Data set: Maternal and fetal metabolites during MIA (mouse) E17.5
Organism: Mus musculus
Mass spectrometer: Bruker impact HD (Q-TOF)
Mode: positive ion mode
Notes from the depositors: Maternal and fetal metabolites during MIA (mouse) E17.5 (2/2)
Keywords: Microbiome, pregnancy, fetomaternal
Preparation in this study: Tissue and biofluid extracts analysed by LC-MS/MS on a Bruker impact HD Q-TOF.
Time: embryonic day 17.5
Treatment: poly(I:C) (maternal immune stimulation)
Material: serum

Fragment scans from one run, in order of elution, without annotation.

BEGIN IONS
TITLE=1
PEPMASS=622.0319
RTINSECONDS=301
104.1062 7
182.9717 7
186.9629 6
202.9308 7
227.9134 9
245.9359 6
247.9344 16
254.8759 9
289.3331 6
311.9545 6
315.1269 6
337.0991 7
337.2389 8
349.9762 11
351.9630 6
393.9767 9
420.7473 8
422.3230 7
432.8099 9
467.2259 7
496.3548 11
531.1567 7
546.3155 6
553.9294 7
573.3653 7
619.3802 8
620.3931 8
622.0294 100
END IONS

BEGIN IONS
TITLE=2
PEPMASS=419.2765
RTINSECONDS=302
133.9945 3
134.9961 4
140.0674 4
144.9989 4
192.0071 3
192.8797 3
271.0958 4
272.9669 5
309.9043 3
320.8909 4
329.0128 3
331.2204 3
332.2163 4
334.6589 2
334.7378 6
347.1336 3
349.8924 6
351.0410 3
367.1668 4
367.1843 6
374.8429 5
375.7585 3
376.0619 4
377.1625 4
377.3463 6
388.6535 6
390.9059 3
419.2766 100
END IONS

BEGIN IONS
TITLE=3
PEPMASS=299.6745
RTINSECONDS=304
110.8685 17
110.9940 14
112.9924 15
118.9194 17
124.9962 14
136.9337 12
149.0112 12
149.0430 15
152.0423 14
158.0399 19
167.0462 29
180.9473 18
181.0089 13
184.0763 44
201.9294 18
210.9526 12
217.1298 14
240.1021 32
244.0271 12
258.2759 19
270.0456 16
273.0057 19
275.1540 16
276.0372 14
282.1639 15
290.8487 18
291.1702 100
293.8651 19
END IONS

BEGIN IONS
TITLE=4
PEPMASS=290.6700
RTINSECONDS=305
95.0874 60
104.1111 100
140.0673 42
148.9868 40
153.9456 27
163.0127 60
177.0390 42
180.9615 65
191.0195 52
199.1584 31
199.2506 77
228.9851 69
234.8665 40
254.1507 44
264.3150 50
266.9546 44
270.1437 48
274.9492 79
275.0156 46
283.8933 46
289.0907 38
END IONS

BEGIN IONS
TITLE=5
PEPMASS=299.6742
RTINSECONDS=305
85.1032 6
86.0933 8
112.9664 7
121.9827 8
125.0028 11
131.0039 21
154.0115 8
167.0412 14
169.1534 8
172.9516 30
184.0739 36
184.1156 11
187.1489 7
209.9557 10
210.9521 7
216.9611 12
228.9803 10
244.0151 8
254.1548 10
258.2881 6
273.9995 12
282.1672 8
283.9374 7
284.7779 12
290.8861 9
291.1717 82
296.0529 9
299.6756 100
END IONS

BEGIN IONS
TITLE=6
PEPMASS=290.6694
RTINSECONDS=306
109.1014 51
112.9914 35
129.0084 45
131.0055 100
162.9506 43
171.0813 37
184.0712 92
198.9700 53
214.9414 39
226.9266 45
228.9818 47
239.1176 63
240.1101 43
244.0250 71
254.9998 37
END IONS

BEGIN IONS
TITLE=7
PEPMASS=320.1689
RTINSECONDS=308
104.1078 25
118.9230 33
131.0039 29
133.0867 23
136.9336 33
137.1318 26
158.0398 32
160.8861 28
167.0468 77
169.0458 31
184.0728 81
192.9556 22
240.0986 74
247.1094 23
251.1277 24
256.0309 32
273.0122 43
276.0689 22
278.0286 24
290.1711 31
290.7997 37
291.1696 58
299.6719 100
299.8548 32
300.1696 23
309.1338 28
310.1593 30
310.6633 26
END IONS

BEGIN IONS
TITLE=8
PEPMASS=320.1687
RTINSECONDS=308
89.0587 9
104.1101 20
178.0389 10
181.1541 9
184.0767 29
184.9134 10
198.9670 8
199.9478 12
204.9621 8
210.0912 9
228.9758 10
234.9380 14
240.1040 17
247.0106 10
258.0272 10
274.0045 15
291.1682 30
292.6941 10
296.7559 8
297.0673 9
299.6774 100
300.1833 13
308.6635 49
309.1628 30
309.6663 21
314.0307 19
314.9936 12
320.1642 7
END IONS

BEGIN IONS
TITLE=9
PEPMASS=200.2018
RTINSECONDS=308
85.1011 9
97.0640 12
137.9561 14
157.9684 11
158.9587 19
160.9898 8
164.9232 12
167.1139 14
174.9032 7
182.1950 9
200.2029 100
END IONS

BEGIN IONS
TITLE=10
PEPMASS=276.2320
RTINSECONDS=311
81.0725 12
95.0845 4
100.0765 7
104.0948 9
109.0982 4
111.1150 5
124.1209 7
154.1237 7
163.0127 8
165.9730 9
196.1697 5
237.0115 10
243.2094 10
256.1509 12
261.2296 14
264.9237 7
276.2348 100
END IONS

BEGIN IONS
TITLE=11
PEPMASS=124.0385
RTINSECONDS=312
80.0517 13
84.9449 9
113.9642 11
115.9662 9
124.0400 100
END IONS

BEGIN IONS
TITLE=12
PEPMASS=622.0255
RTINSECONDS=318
164.9205 8
184.0723 23
212.9146 6
214.9931 6
217.8907 12
232.8172 6
243.9412 19
246.9767 6
266.8630 9
290.9262 7
331.9451 8
343.2321 7
351.1945 7
362.9705 7
364.4241 7
368.2627 6
380.0893 7
412.9049 10
418.9165 8
455.9931 15
499.0360 8
512.5258 9
545.8852 7
571.0959 7
591.8117 7
594.0269 6
619.3629 32
622.0255 100
END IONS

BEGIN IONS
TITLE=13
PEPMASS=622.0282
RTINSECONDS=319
135.0088 7
184.0848 11
244.9318 9
267.9391 10
277.9693 7
287.9534 10
288.8463 7
288.9371 7
325.2734 7
329.9654 8
347.3380 7
358.1345 7
404.2907 7
455.9944 9
475.9842 11
478.3439 8
497.0604 7
502.3285 7
535.0274 7
539.7681 11
539.9900 8
558.0250 7
566.1666 7
569.4623 7
574.0624 11
576.0097 7
619.3624 8
622.0245 100
END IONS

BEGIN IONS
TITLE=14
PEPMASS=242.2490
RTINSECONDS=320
85.1042 2
88.0757 2
102.0914 2
114.8960 3
139.9968 4
155.9798 2
188.9966 2
200.2010 5
202.8512 1
221.1569 2
221.8194 2
242.2504 100
END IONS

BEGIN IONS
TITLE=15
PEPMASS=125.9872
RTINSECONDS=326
84.9603 100
88.0215 11
97.0254 15
101.9468 6
102.9739 6
104.9081 7
115.9624 24
116.9719 11
120.9865 12
124.0342 12
END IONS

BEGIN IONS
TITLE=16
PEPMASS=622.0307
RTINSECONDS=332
85.1029 9
123.9937 7
165.9466 6
193.9512 6
201.0526 7
254.8702 6
263.9507 10
269.9375 11
278.9312 6
287.9441 7
329.1786 9
349.1721 7
370.0266 9
401.8505 7
421.3851 6
430.3224 8
443.9254 9
447.7401 8
466.7037 7
481.8830 7
484.1085 6
508.4056 8
509.2619 6
520.7204 7
576.0905 7
618.4017 8
619.4089 7
622.0341 100
END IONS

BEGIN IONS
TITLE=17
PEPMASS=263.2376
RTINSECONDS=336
95.0867 4
96.0832 7
98.0292 7
99.0827 8
123.1158 8
130.9996 6
135.1160 9
137.1302 7
150.1409 10
151.1137 8
151.1513 6
163.1566 7
165.1633 6
175.1439 4
176.1433 14
179.1820 7
182.9264 7
189.9330 7
199.8715 6
203.1876 7
204.0219 11
207.0143 7
221.1423 7
245.1248 6
245.2216 8
263.2341 100
END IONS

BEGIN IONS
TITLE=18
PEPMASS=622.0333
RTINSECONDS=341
158.0262 8
175.9748 10
204.9485 8
235.8368 8
246.9226 9
273.0137 7
291.9399 7
341.2405 9
351.9485 10
378.9941 8
381.8815 8
393.9555 11
393.9749 10
395.9555 8
413.9593 7
447.7936 10
456.7405 7
516.9985 7
531.8578 14
540.5806 9
554.8070 7
555.2564 14
558.0060 13
572.8229 9
596.9544 8
619.3703 8
619.4439 15
622.0331 100
END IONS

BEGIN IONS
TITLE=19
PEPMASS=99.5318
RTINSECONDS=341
79.0176 26
79.9969 26
87.0028 39
88.0046 59
88.0241 11
96.0111 21
97.0107 100
END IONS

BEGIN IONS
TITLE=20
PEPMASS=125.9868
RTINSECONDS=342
84.9407 19
84.9601 100
116.9692 7
118.9556 6
120.9809 19
END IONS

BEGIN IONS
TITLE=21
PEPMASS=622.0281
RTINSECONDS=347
80.9481 5
145.0044 5
184.0768 15
198.1270 5
247.0882 5
247.2020 5
269.2657 6
323.2563 5
350.7786 5
374.9759 5
383.2518 9
398.8933 5
437.2236 5
514.3878 5
519.0444 5
540.0014 7
549.1448 7
549.8207 6
551.3132 5
571.4615 6
582.9869 5
619.3553 7
619.4381 100
619.5240 5
619.6144 7
620.3730 9
620.4434 48
622.0261 83
END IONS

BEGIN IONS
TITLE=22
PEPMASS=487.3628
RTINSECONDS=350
149.0139 3
180.1242 4
214.0466 3
214.8707 3
252.7974 3
252.8560 3
255.2557 3
260.2128 4
272.9366 3
298.9604 4
307.1101 4
327.7825 4
365.0902 3
365.2131 3
400.2448 5
406.9142 3
412.1122 4
439.1524 3
444.2119 3
448.7464 4
450.3394 3
451.9869 4
452.8000 4
455.1119 4
460.8452 5
465.9959 3
470.9347 3
487.3600 100
END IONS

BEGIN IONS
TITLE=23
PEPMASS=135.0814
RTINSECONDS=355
74.9258 5
107.0483 6
115.9653 9
117.9667 10
135.0822 100
END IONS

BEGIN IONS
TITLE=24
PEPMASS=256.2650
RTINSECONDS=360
97.1003 12
116.9710 7
166.9151 12
193.1636 10
203.8786 7
210.9171 7
215.0767 7
220.2153 14
228.9007 11
233.8222 8
233.8865 12
251.9163 6
252.9518 8
256.2625 100
END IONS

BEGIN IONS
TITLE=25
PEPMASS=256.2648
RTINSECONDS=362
85.1002 3
95.0172 5
130.1207 3
130.9735 3
192.8727 4
195.1398 3
201.0371 4
207.1752 3
210.0013 4
210.8723 5
214.2061 5
225.8958 4
230.8828 2
231.8764 3
233.8823 4
233.9378 2
235.8934 4
246.9024 2
251.9142 5
256.2638 100
END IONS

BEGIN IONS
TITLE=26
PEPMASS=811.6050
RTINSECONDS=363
125.0007 4
184.0745 100
185.0763 9
807.5630 4
808.5768 5
811.6115 12
END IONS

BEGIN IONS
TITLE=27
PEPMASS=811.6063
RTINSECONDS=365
125.0003 6
184.0738 100
185.0761 5
807.5651 6
808.5621 5
811.6022 16
END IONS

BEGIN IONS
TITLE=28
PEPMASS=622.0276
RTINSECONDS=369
95.0866 9
123.0132 7
136.9167 9
142.0175 9
154.9776 12
210.9140 7
323.2322 9
352.9390 8
365.1308 8
387.8868 8
393.9624 11
395.8770 10
423.8511 9
426.9541 10
469.2268 8
484.8148 12
518.8572 7
524.6035 7
539.3453 9
540.0046 12
540.0463 8
555.9731 9
558.0184 12
574.7079 8
582.6673 11
587.5076 9
619.2993 12
622.0275 100
END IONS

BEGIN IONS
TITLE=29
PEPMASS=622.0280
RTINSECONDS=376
83.0217 7
115.9565 6
184.0746 9
195.0373 7
245.9477 9
246.9264 12
285.9694 7
287.9518 7
289.9427 13
308.8918 8
314.0627 8
341.2632 8
371.7662 7
376.2227 7
402.7076 7
407.8167 9
444.8319 8
486.3922 9
495.6865 8
530.7354 9
541.7485 8
554.8741 8
561.7336 7
579.5554 8
590.6879 7
619.3624 11
619.4781 16
622.0286 100
END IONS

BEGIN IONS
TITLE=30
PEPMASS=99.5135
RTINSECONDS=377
87.0037 61
96.0098 57
97.0117 100
97.0313 59
98.0080 41
END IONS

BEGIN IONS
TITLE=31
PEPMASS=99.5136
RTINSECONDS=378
88.0025 26
88.0245 50
96.0109 45
97.0101 100
END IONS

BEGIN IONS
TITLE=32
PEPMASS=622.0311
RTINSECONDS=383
145.0028 9
188.9532 9
220.8966 9
239.1092 10
254.9268 12
289.9424 7
331.9536 7
342.2750 7
373.2175 8
384.8290 9
450.3488 10
480.4380 10
483.7056 10
484.4962 8
495.7107 12
531.9993 9
532.7347 9
539.9980 8
545.6950 9
554.7485 8
559.0209 8
565.6324 9
573.8575 10
590.4592 11
595.1761 7
595.6879 7
619.3422 11
622.0278 100
END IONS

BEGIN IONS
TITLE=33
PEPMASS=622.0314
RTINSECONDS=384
160.9303 13
214.8409 11
236.7896 10
267.9440 13
274.9310 11
287.9381 12
308.1866 13
315.8417 11
329.2032 13
332.8644 13
339.1851 14
358.9355 14
373.9573 13
390.7756 11
411.9818 12
420.9249 12
458.4335 13
475.9930 18
510.7578 11
533.8567 12
539.9993 17
563.3460 11
573.3520 11
619.3691 11
620.3109 11
620.4355 14
620.4827 12
622.0247 100
END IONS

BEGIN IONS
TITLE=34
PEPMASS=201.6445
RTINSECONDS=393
137.1282 24
146.9808 50
152.1416 30
155.9747 74
169.8089 50
170.9863 59
173.9643 67
174.9930 61
178.7964 26
178.9322 44
179.0377 33
179.1300 83
184.0630 37
187.0045 24
187.2280 37
188.1346 78
188.1584 24
190.1387 100
192.1359 63
199.1414 59
END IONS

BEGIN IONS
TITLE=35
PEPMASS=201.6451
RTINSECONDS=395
74.9294 14
93.0688 20
134.8650 28
155.9716 31
159.9665 33
162.0013 30
169.7956 31
174.9041 14
177.9595 100
179.1333 53
181.1117 38
184.0640 35
184.7865 28
188.1324 29
190.1310 15
196.9790 46
198.9866 27
END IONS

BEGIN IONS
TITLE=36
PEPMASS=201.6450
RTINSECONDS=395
97.9925 58
114.9696 35
123.0663 58
135.9457 22
155.9789 24
156.9878 69
157.1027 58
160.9575 38
161.0795 53
162.0115 42
163.0073 60
177.9593 45
177.9929 38
179.1272 100
181.1299 62
184.1301 45
187.8106 64
187.9448 53
188.1352 53
190.1557 64
200.0943 31
END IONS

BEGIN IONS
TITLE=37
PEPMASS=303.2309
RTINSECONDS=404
105.0704 8
107.0901 6
121.0761 7
148.1199 6
172.9071 9
178.9865 6
186.9864 8
202.8984 4
208.9827 6
210.0905 4
213.8725 6
240.9086 6
255.8998 6
257.9062 4
259.2388 4
269.1015 5
275.8973 7
281.9998 9
285.8230 3
301.1374 7
301.2070 4
301.2560 10
303.2311 100
END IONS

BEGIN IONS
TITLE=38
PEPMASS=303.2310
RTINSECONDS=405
101.0565 8
109.1016 6
122.0923 6
169.9531 7
172.9070 5
185.8960 8
222.8383 6
223.1674 9
231.9031 8
234.9065 6
262.8358 8
262.8750 6
280.9066 9
284.9117 6
301.1456 6
301.2589 8
303.2291 100
END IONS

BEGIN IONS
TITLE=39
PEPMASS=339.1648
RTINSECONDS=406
155.0099 9
155.9896 12
157.0157 23
171.0301 16
174.9904 16
179.0897 11
181.0231 10
181.0518 12
185.0222 15
187.0219 9
190.0096 16
195.0646 10
203.0187 15
211.0033 11
214.0534 11
225.0834 12
227.0520 16
257.0537 10
258.8595 10
281.0862 10
310.8539 19
319.1997 26
333.1256 9
333.8695 11
337.1093 24
337.1696 100
337.2062 42
339.1696 27
END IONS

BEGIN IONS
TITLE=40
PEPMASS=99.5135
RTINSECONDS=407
76.9345 11
96.0125 15
97.0106 100
END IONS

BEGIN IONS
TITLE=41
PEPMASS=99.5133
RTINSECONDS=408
79.0207 26
87.9941 29
88.0063 31
97.0107 100
97.0259 31
97.1022 20
END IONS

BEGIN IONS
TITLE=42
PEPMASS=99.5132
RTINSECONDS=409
87.0056 66
88.0023 22
89.0004 31
90.0118 24
96.0075 21
97.0109 100
97.9845 26
END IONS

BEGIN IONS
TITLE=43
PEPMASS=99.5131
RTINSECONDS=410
84.9145 66
88.0043 71
88.0240 68
89.0020 58
92.9485 39
96.0102 45
97.0094 100
98.0092 50
END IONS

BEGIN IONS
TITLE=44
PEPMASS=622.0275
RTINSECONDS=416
99.9862 11
243.9440 16
246.9265 8
248.8997 11
248.9231 9
265.9462 12
267.9338 8
269.9448 8
351.9523 12
352.7914 12
354.8918 12
359.2700 8
361.0310 8
392.7018 8
393.3063 8
415.9695 14
465.7708 9
503.9758 9
527.6841 8
528.3403 9
540.0247 9
543.7552 12
548.3454 8
565.1772 16
575.1229 8
592.2818 11
597.0411 8
622.0353 100
END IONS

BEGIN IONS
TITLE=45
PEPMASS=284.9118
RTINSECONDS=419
115.9654 42
116.9707 42
133.9809 51
136.0772 88
141.1230 60
142.1276 40
192.8713 67
203.8731 56
210.8921 98
219.9393 63
220.8792 42
233.8919 63
238.8757 47
239.9465 54
240.0829 56
243.8867 77
245.8386 54
248.2436 54
253.8333 63
256.8938 51
261.8969 100
263.8911 51
264.8734 47
270.9561 44
279.9084 42
280.8889 42
283.2558 54
283.2917 65
END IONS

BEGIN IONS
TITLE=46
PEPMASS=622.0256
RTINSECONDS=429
125.9889 8
168.0089 7
208.9686 7
243.9488 9
245.9452 8
253.9048 7
274.9274 7
285.9393 9
290.9231 6
291.9359 10
292.8167 6
306.2468 7
309.9479 8
329.9491 8
336.8013 6
343.3111 9
366.7396 9
373.9592 7
413.0644 11
427.8226 6
478.0013 7
503.6145 7
506.3504 9
540.0069 16
542.6315 6
573.2213 10
575.6384 11
622.0308 100
END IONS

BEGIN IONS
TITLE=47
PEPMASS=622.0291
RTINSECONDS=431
227.9886 10
243.9402 6
252.9310 9
267.9526 8
275.8421 6
290.9279 6
351.9591 11
384.7701 6
403.8459 5
410.8330 6
411.7403 6
454.8515 6
455.9813 11
476.0042 8
481.4318 6
540.0298 6
557.1412 5
557.9692 5
558.0127 6
559.9922 7
566.7454 7
581.8365 6
591.2674 6
602.0134 10
615.7407 6
619.3607 12
619.4143 7
622.0294 100
END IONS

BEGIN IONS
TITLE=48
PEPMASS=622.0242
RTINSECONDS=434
79.0562 8
207.9389 7
212.9162 7
245.9363 13
262.9050 7
268.9382 8
270.8149 8
274.9368 8
289.9476 8
306.8448 8
311.8231 7
328.8347 11
329.9695 7
413.9818 7
450.0848 11
477.9822 7
487.9206 9
528.5389 8
540.0113 7
552.7713 10
556.7069 8
584.1525 8
588.1679 7
595.9880 8
597.1595 7
610.6570 8
619.3631 27
622.0257 100
END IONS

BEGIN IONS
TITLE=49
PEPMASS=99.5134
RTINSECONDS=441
76.9312 19
87.0043 73
89.0018 26
97.0104 100
98.0099 27
END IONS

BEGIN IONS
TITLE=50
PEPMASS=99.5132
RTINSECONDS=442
86.9979 14
92.9483 11
94.9450 9
96.0115 33
97.0099 100
97.1126 7
END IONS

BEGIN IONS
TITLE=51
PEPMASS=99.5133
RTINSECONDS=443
87.0040 20
88.0059 95
89.0036 20
91.0292 34
92.9485 14
96.0096 22
97.0112 100
END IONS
